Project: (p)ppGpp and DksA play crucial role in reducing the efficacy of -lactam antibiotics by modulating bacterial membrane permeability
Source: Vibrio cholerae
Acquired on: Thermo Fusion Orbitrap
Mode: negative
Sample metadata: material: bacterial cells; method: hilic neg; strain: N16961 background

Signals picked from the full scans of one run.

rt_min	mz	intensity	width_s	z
12.69	380.8894	5.3e3	28	-
12.69	158.0821	4.8e3	149	-
12.75	141.0304	6.2e3	37	-
12.78	460.7973	6.8e3	19	-
12.78	502.7245	5.3e3	14	-
12.81	115.0399	4.7e4	16	-
12.81	110.8999	6.0e3	338	-
12.81	306.8535	5.2e3	30	-
12.84	83.0249	4.8e4	44	-
12.84	143.0712	4.2e4	14	-
12.84	134.0358	9.9e3	12	-
12.84	82.0296	6.7e3	71	-
12.84	139.0511	6.7e3	92	-
12.84	152.0464	6.5e3	120	-
12.84	492.8368	5.7e3	154	-
12.84	622.7495	5.5e3	39	-
12.84	194.9059	5.3e3	28	-
12.84	140.0352	5.0e3	55	-
12.87	130.9571	5.5e3	156	-
12.87	352.9971	5.1e3	34	-
12.93	392.8803	2.7e4	661	-
12.93	191.1077	6.2e3	131	-
12.96	99.0198	6.0e3	131	-
12.96	121.0405	5.9e3	136	-
12.96	318.8644	5.6e3	129	-
12.96	624.7462	5.2e3	44	-
12.96	322.8015	4.9e3	45	-
12.99	127.0011	3.5e4	14	-
13.02	134.0471	4.0e4	46	-
13.02	213.1860	5.7e3	136	-
13.05	448.8468	7.4e3	213	-
13.08	169.0618	5.1e3	141	-
13.10	127.0011	3.5e4	7	-
13.10	128.0352	1.6e4	514	-
13.10	646.7934	7.6e3	347	-
13.10	426.8005	5.3e3	16	-
13.10	336.9711	5.0e3	16	-
13.13	115.0399	4.4e4	28	1
13.16	466.8702	9.2e3	307	-
13.16	134.9444	6.1e3	92	-
13.16	111.0450	5.1e3	78	-
13.19	132.8677	5.8e3	23	-
13.22	98.9667	4.9e4	42	-
13.22	127.0011	3.7e4	7	-
13.22	435.2697	6.0e3	74	-
13.25	159.1025	9.3e3	218	-
13.25	164.0352	5.0e3	64	-
13.28	116.9723	5.5e4	18	-
13.28	360.8227	1.1e4	675	-
13.28	336.8880	4.8e3	78	-
13.32	129.0556	4.5e4	27	-
13.32	150.9479	6.0e3	21	-
13.32	306.8353	5.9e3	48	-
13.32	138.0307	5.7e3	65	-
13.34	418.7240	5.4e3	78	-
13.37	145.0505	6.3e3	294	-
13.43	362.8201	9.4e3	553	-
13.46	378.9044	5.3e3	130	-
13.52	119.9468	4.9e3	11	-
13.52	502.7242	4.8e3	41	-
13.55	116.9723	5.0e4	9	-
13.55	115.0399	4.6e4	9	-
13.58	352.2132	5.0e3	55	-
13.61	223.0824	6.9e3	69	-
13.61	241.1810	6.0e3	92	-
13.61	143.0461	5.0e3	48	-
13.64	129.0556	3.9e4	9	-
13.64	482.8442	8.8e3	80	-
13.64	648.7907	5.0e3	86	-
13.64	686.8115	4.8e3	41	-
13.66	116.9723	5.4e4	7	-
13.66	394.8595	1.3e4	714	-
13.66	215.0329	5.0e3	110	-
13.69	134.8945	3.3e4	33	-
13.69	130.9571	6.0e3	32	-
13.72	174.9924	3.5e4	619	-
13.72	137.0355	1.5e4	531	-
13.72	640.7205	6.3e3	32	-
13.72	240.7982	5.3e3	251	-
13.72	156.0665	4.9e3	60	-
13.75	71.0136	8.0e3	39	-
13.75	119.0249	6.5e3	349	-
13.78	262.9553	4.8e3	60	-
13.81	83.0249	4.1e4	23	-
13.84	115.0399	4.9e4	18	-
13.84	205.1598	5.3e3	228	-
13.84	158.0902	4.9e3	106	-
13.87	129.0555	4.4e4	12	-
13.87	127.0011	3.6e4	14	-
13.87	123.0198	7.2e3	320	-
13.87	134.9444	6.2e3	30	-
13.87	482.7610	5.1e3	30	-
13.87	120.9276	5.1e3	101	-
13.90	83.0249	4.1e4	26	-
13.93	272.9697	5.9e3	183	-
13.96	134.0471	4.1e4	72	-
13.99	115.0399	4.5e4	21	-
14.02	336.9713	5.4e3	163	-
14.05	171.1026	3.8e4	26	-
14.11	108.9018	5.6e4	35	-
14.11	155.0461	5.9e3	367	-
14.14	129.0556	4.7e4	65	-
14.14	180.8400	7.9e3	7	-
14.19	426.8006	5.1e3	26	-
14.19	436.7526	5.0e3	90	-
14.19	502.7245	4.8e3	33	-
14.22	468.8105	1.2e4	158	-
14.22	172.1059	5.6e3	159	-
14.22	94.0296	5.0e3	164	-
14.28	116.9723	5.5e4	41	-
14.28	566.7692	4.8e3	67	-
14.31	97.0406	1.3e4	271	-
14.34	134.0471	3.9e4	21	-
14.34	127.0011	3.4e4	7	-
14.37	164.0208	4.8e3	174	-
14.40	213.1497	7.3e3	360	-
14.40	151.0512	5.8e3	129	-
14.40	506.7482	4.8e3	40	-
14.43	211.1340	4.8e3	100	-
14.51	116.9723	5.3e4	26	-
14.54	294.9032	4.8e4	723	-
14.54	354.8200	5.0e3	32	-
14.57	490.8574	1.2e4	583	-
14.57	272.9135	5.4e3	110	-
14.57	446.7633	5.0e3	32	-
14.60	150.9479	5.2e3	72	-
14.63	394.8784	9.0e3	440	-
14.63	352.8677	4.9e3	441	-
14.66	262.9553	5.0e3	31	-
14.66	624.7465	4.9e3	72	-
14.69	408.9116	1.4e4	553	-
14.72	127.0011	3.4e4	26	-
14.78	75.0086	4.3e4	121	-
14.78	388.9128	7.0e3	84	-
14.78	143.9784	5.5e3	495	-
14.80	143.0712	4.6e4	37	-
14.80	318.8645	5.8e3	16	-
14.83	134.0471	3.7e4	16	-
14.86	112.0038	5.3e3	112	-
14.89	115.0399	5.1e4	40	1
14.89	282.2522	5.4e3	170	-
14.89	622.7495	5.2e3	54	-
14.89	296.9189	5.0e3	63	-
14.92	566.7695	4.8e3	100	-
14.95	124.0515	5.9e3	38	-
15.01	372.8312	5.8e3	149	-
15.01	320.7469	5.1e3	37	-
15.04	115.0399	4.4e4	29	-
15.04	157.0869	4.3e4	456	-
15.04	265.1481	7.2e3	58	-
15.07	127.0011	3.8e4	21	-
15.07	172.1060	6.3e3	49	-
15.13	100.0038	1.3e4	115	-
15.13	147.0298	5.5e3	28	-
15.15	134.0471	3.9e4	26	-
15.18	134.9443	5.6e3	51	-
15.21	84.0089	1.8e4	216	-
15.24	98.0246	4.1e4	268	-
15.24	354.8202	5.5e3	100	-
15.24	156.0666	5.1e3	63	-
15.36	134.8945	3.6e4	186	-
15.36	111.0086	5.2e3	124	-
15.39	378.8647	6.4e3	248	-
15.41	98.9667	5.2e4	121	-
15.44	129.0556	4.1e4	17	-
15.47	126.0193	5.0e3	28	-
15.50	115.0399	4.5e4	7	-
15.53	352.9192	4.8e3	42	-
15.53	418.7240	4.8e3	58	-
15.56	484.8419	6.6e3	130	-
15.56	296.9189	5.1e3	112	-
15.59	143.0712	4.4e4	49	-
15.59	624.7464	5.4e3	49	-
15.62	115.0399	4.6e4	14	-
15.62	123.0279	6.0e3	63	-
15.62	240.7982	5.5e3	77	-
15.65	120.0565	4.9e3	30	-
15.68	230.9235	8.8e3	119	-
15.68	250.9817	6.6e3	21	-
15.71	338.8935	7.4e3	63	-
15.74	171.1026	3.9e4	103	-
15.74	236.9713	7.2e3	44	-
15.74	380.8893	4.8e3	7	-
15.76	127.0011	3.6e4	47	-
15.76	127.0399	7.1e3	198	-
15.79	184.9943	5.2e3	101	-
15.85	115.0399	4.1e4	18	-
15.85	137.0243	9.0e3	322	-
15.85	290.9358	6.2e3	275	-
15.85	490.7740	5.6e3	181	-
15.88	116.9723	4.9e4	19	-
15.88	314.9803	1.1e4	255	-
15.88	506.8886	7.2e3	137	-
15.88	111.0450	6.4e3	18	-
15.91	108.9018	5.7e4	28	-
15.91	426.8777	5.5e3	58	-
15.94	102.0195	1.2e4	488	-
15.94	180.8400	6.4e3	25	-
15.94	272.8381	4.8e3	11	-
15.97	412.9574	8.0e3	223	-
16.00	116.9723	4.9e4	21	-
16.00	406.9495	5.4e3	12	-
16.00	176.9810	5.0e3	189	-
16.06	91.0035	1.2e4	571	-
16.06	99.0086	9.6e3	159	-
16.09	291.0275	1.2e4	21	-
16.09	203.0231	9.1e3	274	-
16.12	129.0556	4.6e4	47	-
16.12	588.8345	7.1e3	81	-
16.18	364.8176	4.9e3	42	-
16.21	131.0348	6.5e3	239	-
16.24	115.0399	4.8e4	14	-
16.27	199.1340	1.1e4	674	-
16.27	221.1503	5.7e3	130	-
16.30	98.9667	4.8e4	76	-
16.30	143.0712	4.2e4	44	-
16.30	98.0246	4.2e4	70	-
16.30	110.0246	9.4e3	121	-
16.30	173.1182	6.1e3	486	-
16.30	173.0819	5.4e3	130	-
16.35	140.0352	5.8e3	67	-
16.38	141.0920	5.4e3	79	-
16.38	348.7863	4.9e3	210	-
16.41	127.0011	3.5e4	65	-
16.41	187.0975	7.1e3	81	-
16.47	155.0713	7.5e3	39	-
16.47	123.0086	6.8e3	209	-
16.47	143.0210	5.5e3	241	-
16.50	468.8679	5.9e3	184	-
16.50	82.0296	5.3e3	76	-
16.53	134.0471	4.0e4	46	-
16.53	83.0249	3.5e4	31	-
16.53	390.2946	4.9e3	193	-
16.56	180.8400	5.6e3	149	-
16.62	116.9723	5.2e4	35	-
16.62	143.0712	4.5e4	25	-
16.62	131.0712	1.4e4	638	-
16.62	158.0902	4.9e3	166	-
16.64	134.0471	4.1e4	49	-
16.64	211.1340	5.2e3	61	-
16.64	320.7469	5.1e3	95	-
16.67	85.0293	5.1e3	124	-
16.70	386.8649	9.7e3	227	-
16.70	550.7951	4.9e3	35	-
16.73	150.9479	4.9e3	68	-
16.76	94.0296	5.1e3	168	-
16.79	428.8569	5.5e3	193	-
16.82	115.0399	5.2e4	39	-
16.82	191.1077	5.7e3	146	-
16.85	201.0255	5.1e4	509	-
16.88	129.0556	4.8e4	25	-
16.88	83.0249	3.4e4	16	-
16.88	490.7741	5.0e3	12	-
16.91	180.0877	6.1e3	84	-
17.00	312.9269	5.8e3	253	-
17.02	157.0514	5.6e3	79	-
17.02	378.9044	5.1e3	26	-
17.02	120.9276	4.9e3	173	-
17.05	254.9680	1.8e4	698	-
17.08	115.0399	4.7e4	31	-
17.08	171.1026	4.2e4	95	-
17.08	234.9759	1.3e4	693	-
17.11	143.0712	4.3e4	109	-
17.11	83.0249	3.3e4	11	-
17.11	185.1183	1.6e4	751	-
17.11	99.0450	5.1e3	112	-
17.14	194.9556	6.1e3	408	-
17.20	624.7465	5.9e3	46	-
17.23	134.8945	3.4e4	21	-
17.26	74.0246	1.2e4	477	-
17.29	129.0556	4.4e4	23	-
17.32	171.0661	7.9e3	35	-
17.32	112.0038	5.2e3	86	-
17.32	240.7982	5.1e3	45	-
17.35	127.0011	3.6e4	9	-
17.35	192.9586	1.7e4	418	-
17.35	202.0263	8.2e3	346	-
17.41	83.0249	3.2e4	17	-
17.44	127.0011	3.4e4	7	-
17.47	218.0065	9.2e3	380	-
17.47	141.0919	5.0e3	29	-
17.49	116.9723	5.0e4	42	-
17.49	360.9324	5.1e3	164	-
17.49	426.8777	4.8e3	80	-
17.52	144.0746	5.4e3	270	-
17.55	129.0556	4.5e4	14	-
17.55	352.9193	5.1e3	31	-
17.61	134.8945	3.5e4	56	-
17.61	156.0050	5.0e3	22	-
17.64	134.0471	4.1e4	14	-
17.64	127.0011	3.4e4	17	-
17.64	112.0231	4.8e3	60	-
17.67	115.0399	5.2e4	83	-
17.67	129.0556	4.5e4	16	-
17.67	132.9818	1.0e4	454	-
17.67	152.0464	4.9e3	77	-
17.70	158.0821	5.6e3	323	-
17.70	158.0902	4.8e3	51	-
17.72	85.0042	1.0e4	232	-
17.75	98.9667	5.1e4	70	-
17.84	98.0246	4.2e4	9	-
17.84	176.9359	6.0e3	125	-
17.87	272.8381	5.4e3	28	-
17.90	460.9154	8.5e3	40	-
17.93	299.0026	6.1e3	363	-
18.02	187.0098	5.5e3	249	-
18.04	134.9444	7.1e3	119	-
18.07	72.9929	2.0e4	243	-
18.07	282.2522	5.4e3	58	-
18.13	129.0556	4.3e4	32	-
18.16	134.0471	4.1e4	26	-
18.16	130.0508	6.8e3	32	-
18.19	116.0351	1.5e4	677	-
18.22	432.8728	7.9e3	33	-
18.22	352.9193	4.9e3	69	-
18.25	220.1469	3.5e4	283	-
18.25	288.8875	1.0e4	608	-
18.25	426.8006	4.8e3	37	-
18.28	116.9723	5.2e4	51	-
18.28	428.8568	6.8e3	64	-
18.28	72.0089	5.8e3	418	-
18.31	272.9697	5.4e3	133	-
18.31	141.0920	5.2e3	73	-
18.31	183.1026	4.9e3	411	-
18.34	144.0664	5.6e3	594	-
18.37	126.0194	5.5e3	33	-
18.37	220.9960	5.1e3	18	-
18.40	310.9345	2.6e4	636	-
18.45	127.0011	3.6e4	12	-
18.54	202.9874	1.4e4	408	-
18.54	145.0869	1.3e4	668	-
18.57	117.0192	2.0e4	413	-
18.57	378.8857	6.0e3	141	-
18.63	136.9414	5.8e3	62	-
18.66	384.8672	1.9e4	610	-
18.66	240.9164	8.1e3	420	-
18.69	103.0035	7.4e3	55	-
18.69	438.8679	5.3e3	90	-
18.69	94.0296	5.0e3	143	-
18.75	336.9712	5.7e3	67	-
18.75	158.0902	4.9e3	55	-
18.78	199.0976	5.2e3	108	-
18.81	134.0471	4.1e4	43	-
18.81	328.9007	1.1e4	364	-
18.84	212.9893	8.4e3	66	-
18.87	98.9667	4.8e4	12	-
18.87	306.8535	6.5e3	41	-
18.90	163.0399	6.4e3	103	-
18.90	110.8999	4.9e3	44	-
18.93	121.0297	5.2e4	12	-
18.93	134.8945	4.0e4	41	-
18.93	117.0556	1.1e4	380	-
18.93	185.0819	8.3e3	157	-
18.96	87.0086	2.0e4	535	-
18.99	113.0242	1.2e4	477	-
18.99	352.9451	8.9e3	204	-
18.99	215.0099	6.3e3	223	-
18.99	140.0352	5.8e3	65	-
19.02	129.0556	5.0e4	30	-
19.02	142.0508	8.7e3	176	-
19.02	112.9991	6.2e3	98	-
19.05	98.9667	4.8e4	35	-
19.05	143.0712	4.2e4	83	-
19.05	156.0665	6.4e3	93	-
19.08	116.9723	4.7e4	46	-
19.08	157.0869	4.2e4	297	-
19.08	362.9381	7.9e3	124	-
19.08	312.9327	6.8e3	28	-
19.08	113.0606	6.0e3	206	-
19.08	211.1340	5.9e3	46	-
19.08	215.0328	5.3e3	282	-
19.08	468.8678	4.8e3	41	-
19.11	129.0556	4.6e4	58	-
19.11	124.0402	1.3e4	574	-
19.11	103.0399	9.1e3	36	-
19.13	114.0195	1.8e4	433	-
19.16	173.0818	4.8e3	39	-
19.19	436.8706	7.7e3	106	-
19.19	638.7230	5.3e3	28	-
19.19	221.0668	4.9e3	106	-
19.25	184.9943	6.0e3	85	-
19.28	354.8203	4.8e3	57	-
19.31	228.0045	1.2e4	306	-
19.31	180.8400	8.6e3	62	-
19.31	88.0038	7.9e3	180	-
19.31	72.0089	5.4e3	51	-
19.34	115.0399	5.3e4	67	-
19.34	167.8775	2.4e4	83	-
19.34	169.8771	1.9e4	82	-
19.34	264.9609	1.5e4	261	-
19.34	87.0198	7.2e3	87	-
19.34	138.0307	6.4e3	53	-
19.34	141.0556	6.0e3	388	-
19.34	277.1448	5.6e3	18	-
19.37	160.9113	2.7e4	82	-
19.37	84.0089	2.1e4	50	-
19.37	232.9791	7.9e3	108	-
19.37	129.0304	7.4e3	23	-
19.37	330.8981	6.0e3	199	-
19.37	127.0511	4.9e3	39	-
